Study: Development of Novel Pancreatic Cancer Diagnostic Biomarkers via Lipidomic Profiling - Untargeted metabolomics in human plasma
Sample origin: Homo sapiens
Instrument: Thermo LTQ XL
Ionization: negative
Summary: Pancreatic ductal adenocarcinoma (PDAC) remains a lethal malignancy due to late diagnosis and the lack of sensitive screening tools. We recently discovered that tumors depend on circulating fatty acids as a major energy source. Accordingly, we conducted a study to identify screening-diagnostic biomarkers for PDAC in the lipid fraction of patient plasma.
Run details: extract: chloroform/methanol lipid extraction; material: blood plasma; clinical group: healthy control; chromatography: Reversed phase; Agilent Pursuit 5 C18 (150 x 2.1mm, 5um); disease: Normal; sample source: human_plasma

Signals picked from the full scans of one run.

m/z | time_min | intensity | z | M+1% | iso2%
167.0 | 1.34 | 5.0e5 | - | - | -
150.9 | 1.35 | 3.1e5 | - | - | -
152.9 | 1.35 | 2.9e5 | - | - | -
129.1 | 1.37 | 7.5e5 | - | - | -
367.2 | 1.37 | 7.0e5 | - | - | -
164.9 | 1.42 | 1.4e5 | - | - | -
154.9 | 1.43 | 3.0e5 | - | - | -
156.9 | 1.43 | 1.9e5 | - | - | -
97.0 | 1.44 | 1.7e5 | - | - | -
369.2 | 1.46 | 2.0e5 | - | - | -
191.0 | 1.54 | 1.4e5 | - | - | -
160.8 | 1.55 | 1.9e5 | - | - | -
162.8 | 1.55 | 1.8e5 | - | - | -
91.0 | 1.76 | 3.1e5 | - | - | -
410.2 | 1.77 | 3.1e6 | 1 | 21 | -
420.2 | 1.77 | 1.1e6 | 1 | 24 | -
412.2 | 1.77 | 9.3e5 | 1 | 20 | -
374.2 | 1.77 | 1.3e5 | - | - | -
291.1 | 1.83 | 3.9e6 | 1 | 10 | -
313.1 | 1.83 | 1.0e6 | - | - | -
335.0 | 1.83 | 4.9e5 | - | - | -
239.1 | 1.83 | 3.4e5 | - | - | -
129.1 | 1.91 | 9.9e4 | - | - | -
191.0 | 1.94 | 1.4e5 | - | - | -
89.0 | 1.97 | 1.2e5 | - | - | -
344.0 | 1.98 | 1.6e6 | - | - | -
315.0 | 1.98 | 1.3e5 | - | - | -
342.0 | 1.98 | 9.3e4 | - | - | -
293.2 | 2.09 | 1.5e6 | 1 | 18 | -
329.2 | 2.09 | 1.4e6 | 1 | 20 | -
331.1 | 2.09 | 4.4e5 | - | - | -
351.1 | 2.09 | 1.3e5 | - | - | -
129.1 | 2.16 | 8.7e4 | - | - | -
215.0 | 2.16 | 8.3e4 | - | - | -
393.0 | 2.18 | 8.4e4 | - | - | -
426.2 | 2.24 | 1.6e5 | - | - | -
390.2 | 2.24 | 1.2e5 | - | - | -
342.0 | 2.25 | 9.0e4 | - | - | -
89.0 | 2.33 | 1.1e5 | - | - | -
421.2 | 2.41 | 8.7e4 | - | - | -
